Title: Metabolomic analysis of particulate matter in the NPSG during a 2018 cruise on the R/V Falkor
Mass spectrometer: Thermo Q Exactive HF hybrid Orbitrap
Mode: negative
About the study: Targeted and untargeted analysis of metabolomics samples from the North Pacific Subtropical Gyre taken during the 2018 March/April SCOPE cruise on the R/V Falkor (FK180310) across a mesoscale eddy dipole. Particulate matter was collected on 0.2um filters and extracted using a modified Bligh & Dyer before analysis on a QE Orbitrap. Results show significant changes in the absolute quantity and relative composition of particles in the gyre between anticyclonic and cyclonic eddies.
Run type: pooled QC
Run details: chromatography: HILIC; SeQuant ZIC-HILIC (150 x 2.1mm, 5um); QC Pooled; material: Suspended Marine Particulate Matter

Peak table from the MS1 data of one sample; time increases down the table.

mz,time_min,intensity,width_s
66.009,16.98,3.3e5,4
180.957,16.98,9.3e4,16
61.017,17.00,6.3e5,10
139.050,17.01,1.0e5,8
61.002,17.03,6.0e5,7
61.005,17.03,1.4e5,19
134.960,17.03,1.1e5,39
97.065,17.04,1.0e5,6
96.976,17.04,9.5e4,6
272.925,17.04,8.9e4,14
128.034,17.04,8.3e4,6
60.870,17.06,6.7e5,5
135.982,17.06,9.8e4,17
227.352,17.07,1.5e5,12
80.011,17.07,1.3e5,43
256.947,17.09,1.6e5,135
175.062,17.11,4.0e5,5
173.082,17.11,1.5e5,9
185.082,17.11,1.4e5,23
203.093,17.11,1.1e5,7
61.998,17.12,1.6e5,6
129.091,17.12,1.2e5,33
89.023,17.12,1.1e5,13
166.054,17.12,9.1e4,8
60.870,17.14,5.4e5,6
108.056,17.14,1.2e5,9
213.149,17.14,1.2e5,11
61.027,17.15,2.8e5,32
105.935,17.15,1.2e5,7
259.119,17.15,8.3e4,12
174.940,17.17,1.3e5,17
171.138,17.18,9.7e4,6
61.010,17.21,1.9e5,6
238.949,17.21,1.1e5,6
114.935,17.23,2.8e5,161
149.962,17.23,1.3e5,79
227.356,17.24,1.9e5,9
61.114,17.26,6.2e5,17
60.870,17.26,5.8e5,11
203.093,17.26,8.7e4,5
80.964,17.27,5.4e5,20
67.029,17.27,1.9e5,10
219.088,17.27,1.3e5,7
125.899,17.27,1.0e5,22
346.872,17.27,1.0e5,7
115.029,17.27,9.1e4,5
115.075,17.29,4.1e5,60
227.353,17.29,1.6e5,11
158.007,17.29,1.4e5,26
180.957,17.29,1.3e5,31
96.008,17.30,1.6e5,54
191.057,17.30,1.3e5,27
113.035,17.30,1.3e5,24
138.030,17.30,1.2e5,5
121.028,17.32,1.7e5,94
174.940,17.32,1.3e5,12
118.941,17.32,7.7e4,10
78.918,17.33,1.5e5,122
87.019,17.35,8.1e4,23
238.892,17.37,1.2e5,16
63.999,17.38,1.4e5,17
140.046,17.38,1.0e5,4
122.035,17.40,6.3e5,5
173.046,17.40,3.2e5,20
137.035,17.40,2.4e5,24
96.056,17.40,1.8e5,18
184.062,17.40,1.6e5,18
120.019,17.40,1.6e5,31
133.059,17.40,1.5e5,13
134.071,17.40,1.2e5,24
151.050,17.40,1.2e5,13
183.067,17.40,1.2e5,10
188.954,17.40,1.0e5,9
66.009,17.41,4.5e5,6
60.974,17.41,1.3e5,6
147.067,17.43,3.2e5,14
191.093,17.43,1.2e5,18
60.869,17.44,5.0e5,4
84.019,17.44,1.1e5,21
61.017,17.46,5.0e5,5
60.974,17.46,1.6e5,15
116.933,17.46,1.5e5,23
249.970,17.46,1.2e5,41
135.982,17.46,1.0e5,6
171.138,17.46,1.0e5,15
100.039,17.47,1.4e5,23
128.034,17.47,8.2e4,13
157.015,17.49,1.5e5,41
105.959,17.49,1.2e5,60
60.976,17.49,1.2e5,7
210.059,17.49,1.1e5,15
101.023,17.49,1.0e5,31
82.040,17.50,4.2e5,22
108.019,17.50,3.3e5,7
76.987,17.50,1.2e5,9
97.065,17.50,9.7e4,10
214.070,17.52,6.9e5,47
82.029,17.52,6.1e5,21
96.911,17.52,1.3e5,14
98.966,17.52,1.2e5,27
60.870,17.53,5.0e5,6
89.013,17.53,1.5e5,16
129.091,17.53,1.2e5,52
261.913,17.53,8.7e4,6
105.045,17.55,6.9e5,20
93.008,17.55,3.8e5,6
99.019,17.55,3.5e5,9
94.004,17.55,2.3e5,12
123.019,17.55,2.1e5,23
201.077,17.55,2.1e5,5
198.078,17.55,1.9e5,27
178.062,17.55,1.7e5,17
135.055,17.55,1.7e5,20
185.082,17.55,1.6e5,6
127.039,17.55,1.5e5,56
147.030,17.55,1.4e5,13
84.008,17.55,1.4e5,41
219.175,17.56,4.2e5,340
137.940,17.56,1.3e5,30
174.940,17.56,1.2e5,9
213.073,17.56,1.1e5,12
134.960,17.56,1.1e5,29
94.963,17.58,9.4e4,16
238.949,17.59,8.8e4,7
131.035,17.62,6.9e5,5
118.040,17.62,6.5e5,7
121.051,17.62,6.3e5,26
133.051,17.62,6.0e5,4
157.051,17.62,5.8e5,4
171.067,17.62,5.8e5,4
159.067,17.62,5.7e5,5
175.062,17.62,5.2e5,6
162.067,17.62,5.1e5,4
189.078,17.62,4.3e5,4
121.040,17.62,4.2e5,5
90.009,17.62,4.2e5,5
124.051,17.62,4.1e5,5
95.024,17.62,4.1e5,5
93.008,17.62,3.9e5,4
187.062,17.62,3.5e5,4
144.056,17.62,3.3e5,13
160.051,17.62,3.1e5,4
97.040,17.62,3.0e5,11
111.055,17.62,3.0e5,7
177.077,17.62,2.9e5,23
172.062,17.62,2.7e5,10
111.019,17.62,2.6e5,4
161.046,17.62,2.5e5,4
146.071,17.62,2.5e5,15
190.073,17.62,2.4e5,8
146.035,17.62,2.4e5,12
173.082,17.62,2.2e5,13
69.008,17.62,1.8e5,14
94.029,17.62,1.8e5,27
139.050,17.62,1.7e5,21
216.089,17.62,1.6e5,33
203.093,17.62,1.6e5,26
94.913,17.62,1.5e5,37
214.080,17.62,8.5e4,23
163.062,17.64,5.9e5,7
65.997,17.64,4.0e5,12
98.024,17.64,3.3e5,28
125.035,17.64,3.0e5,15
206.952,17.64,2.7e5,183
138.066,17.64,2.6e5,32
202.073,17.64,2.3e5,6
152.046,17.64,1.8e5,34
140.046,17.64,1.5e5,12
127.050,17.64,1.3e5,19
117.018,17.64,1.1e5,17
213.149,17.64,9.5e4,6
60.870,17.67,5.0e5,6
60.980,17.67,1.6e5,18
96.056,17.69,1.8e5,24
112.039,17.69,1.2e5,6
289.130,17.69,1.1e5,10
95.979,17.70,1.3e5,27
96.911,17.70,1.0e5,10
227.352,17.72,1.7e5,17
85.028,17.72,1.3e5,28
116.933,17.72,1.2e5,22
60.957,17.73,2.7e5,49
207.953,17.75,1.1e5,10
131.035,17.76,5.2e5,4
107.024,17.78,4.3e5,5
110.035,17.78,3.6e5,5
150.030,17.78,1.4e5,74
185.082,17.78,1.3e5,8
198.956,17.78,1.2e5,17
60.870,17.79,6.1e5,4
60.974,17.79,1.5e5,24
105.935,17.79,1.0e5,7
61.010,17.81,1.5e5,24
213.073,17.81,9.7e4,15
61.027,17.82,2.6e5,34
61.036,17.82,1.8e5,16
158.007,17.82,9.1e4,4
213.149,17.84,9.2e4,9
61.009,17.85,1.4e5,17
66.009,17.87,4.8e5,13
149.046,17.87,2.5e5,12
94.963,17.87,1.3e5,41
85.028,17.87,1.2e5,12
146.035,17.88,2.0e5,12
172.062,17.88,1.5e5,17
174.067,17.88,1.1e5,8
178.062,17.88,8.9e4,6
192.972,17.91,2.0e5,49
127.050,17.91,9.8e4,8
227.355,17.93,1.9e5,78
67.029,17.93,1.7e5,5
113.035,17.93,1.7e5,38
139.050,17.93,1.2e5,10
60.870,17.94,5.9e5,12
61.004,17.94,1.8e5,17
98.966,17.94,8.9e4,14
277.130,17.96,1.4e5,52
60.957,17.98,2.1e5,13
219.087,17.98,8.4e4,11
80.011,17.99,1.3e5,20
105.935,17.99,9.0e4,14
100.039,18.01,1.1e5,8
133.984,18.02,5.0e5,390
164.082,18.04,1.1e5,11
272.924,18.04,1.1e5,27
60.975,18.05,1.4e5,14
191.057,18.07,1.3e5,34
61.018,18.08,2.4e5,11
61.009,18.08,1.5e5,20
89.023,18.08,1.2e5,16
129.018,18.08,8.3e4,16
60.870,18.10,6.0e5,15
60.981,18.10,2.7e5,5
191.975,18.10,2.0e5,30
164.046,18.10,1.8e5,19
215.092,18.10,1.6e5,64
89.013,18.10,1.2e5,8
140.046,18.10,1.2e5,37
259.119,18.10,1.2e5,10
185.082,18.10,1.0e5,6
96.056,18.11,1.4e5,20
137.940,18.11,1.2e5,58
203.093,18.11,1.2e5,31
134.960,18.11,8.4e4,8
78.918,18.13,1.2e5,13
150.959,18.16,1.8e5,27
227.358,18.16,1.8e5,17
243.124,18.16,9.9e4,7
67.029,18.19,1.4e5,8
96.976,18.19,8.4e4,11
95.979,18.21,1.1e5,48
98.966,18.22,8.8e4,7
96.008,18.24,1.7e5,20
125.899,18.24,1.5e5,8
190.073,18.24,1.4e5,25
139.050,18.24,1.3e5,12
135.970,18.24,1.2e5,6
172.062,18.24,1.2e5,10
134.071,18.24,1.2e5,10
178.062,18.24,1.2e5,19
191.057,18.24,1.1e5,15
84.008,18.25,1.2e5,22
249.970,18.25,1.0e5,17
133.040,18.27,1.6e5,13
173.083,18.27,1.5e5,11
123.019,18.27,1.2e5,8
198.956,18.27,9.9e4,6
76.987,18.27,8.1e4,6
64.000,18.28,1.2e5,5
185.082,18.28,1.2e5,20
108.039,18.28,8.8e4,5
189.078,18.30,2.2e5,12
116.024,18.30,1.7e5,10
210.078,18.30,1.6e5,12
119.060,18.30,9.3e4,6
166.061,18.33,1.5e5,18
157.015,18.33,1.5e5,10
146.035,18.33,1.5e5,21
198.078,18.33,1.4e5,46
216.089,18.33,1.3e5,20
89.013,18.33,1.1e5,10
108.056,18.33,9.5e4,8
128.034,18.33,8.9e4,11
165.077,18.33,8.5e4,17
228.089,18.33,8.5e4,7
65.013,18.34,5.6e5,14
136.051,18.34,5.1e5,6
121.040,18.34,2.9e5,11
61.027,18.34,2.6e5,19
85.028,18.34,1.0e5,10
135.055,18.34,9.4e4,7
184.062,18.34,7.7e4,5
78.918,18.36,1.5e5,32
89.023,18.36,1.1e5,27
105.959,18.37,1.0e5,42
134.960,18.42,8.8e4,16
259.119,18.43,1.0e5,7
227.359,18.45,1.7e5,17
61.009,18.45,1.5e5,13
60.974,18.45,1.3e5,5
101.023,18.48,1.1e5,28
127.039,18.48,9.0e4,16
171.138,18.50,9.0e4,9
202.073,18.51,2.2e5,7
89.013,18.51,1.7e5,6
127.050,18.51,9.6e4,11
94.913,18.51,9.2e4,10
60.957,18.53,2.0e5,5
94.992,18.53,9.4e4,6
61.027,18.54,2.7e5,28
60.974,18.56,2.3e5,23
143.107,18.56,2.1e5,20
60.870,18.57,5.5e5,8
96.959,18.57,4.7e5,40
60.967,18.59,6.7e5,9
175.062,18.60,6.7e5,5
171.067,18.60,6.6e5,5
159.067,18.60,6.3e5,12
162.067,18.60,5.6e5,5
133.040,18.60,5.4e5,3
93.008,18.60,5.3e5,9
187.062,18.60,4.7e5,8
189.078,18.60,4.7e5,9
186.078,18.60,4.6e5,5
144.056,18.60,4.4e5,5
119.024,18.60,4.4e5,4
160.051,18.60,4.3e5,5
173.046,18.60,4.0e5,4
146.035,18.60,3.9e5,3
164.046,18.60,3.5e5,3
177.077,18.60,3.5e5,12
172.062,18.60,3.4e5,6
137.035,18.60,3.2e5,15
161.046,18.60,3.1e5,5
201.078,18.60,3.0e5,6
116.024,18.60,2.9e5,6
198.078,18.60,2.9e5,4
96.056,18.60,2.8e5,18
150.030,18.60,2.4e5,4
135.055,18.60,2.4e5,18
174.067,18.60,2.3e5,7
203.093,18.60,2.3e5,21
190.073,18.60,2.3e5,14
188.057,18.60,2.1e5,13
123.019,18.60,2.1e5,9
191.057,18.60,2.0e5,5
191.093,18.60,1.6e5,14
185.082,18.60,1.6e5,16
204.089,18.60,1.6e5,6
215.093,18.60,1.5e5,31
200.094,18.60,1.2e5,12
213.149,18.62,1.2e5,6
198.955,18.62,9.9e4,7
124.051,18.63,3.6e5,6
134.071,18.63,1.9e5,6
259.119,18.63,1.2e5,9
249.970,18.63,1.0e5,13
97.040,18.65,2.9e5,11
69.008,18.65,2.4e5,16
63.999,18.65,1.5e5,9
135.970,18.65,1.3e5,41
108.019,18.68,4.4e5,17
61.036,18.68,2.5e5,53
157.015,18.68,1.3e5,17
98.035,18.68,1.3e5,15
127.050,18.68,1.2e5,7
112.039,18.68,1.2e5,7
85.028,18.69,1.1e5,6
107.043,18.71,4.9e5,17
60.979,18.71,1.8e5,22
149.962,18.71,1.4e5,8
133.059,18.71,1.1e5,15
96.911,18.72,1.2e5,26
156.056,18.72,1.2e5,10
60.870,18.74,6.5e5,13
98.966,18.74,9.1e4,8
61.009,18.76,1.7e5,19
173.082,18.77,2.1e5,19
84.008,18.77,1.3e5,36
95.024,18.79,5.1e5,14
124.051,18.79,4.7e5,6
110.035,18.79,4.3e5,8
125.035,18.79,4.2e5,11
147.067,18.79,3.6e5,18
152.046,18.79,2.4e5,7
94.029,18.79,2.4e5,6
96.008,18.79,2.4e5,14
100.039,18.79,1.7e5,17
127.039,18.79,1.5e5,12
179.057,18.79,1.4e5,17
116.933,18.79,1.3e5,26
112.039,18.79,1.2e5,5
137.046,18.79,1.1e5,33
154.061,18.79,1.1e5,7
168.041,18.79,8.6e4,5
272.925,18.80,1.1e5,22
89.023,18.80,1.0e5,17
119.060,18.82,1.3e5,5
164.082,18.82,9.8e4,8
107.024,18.83,5.7e5,7
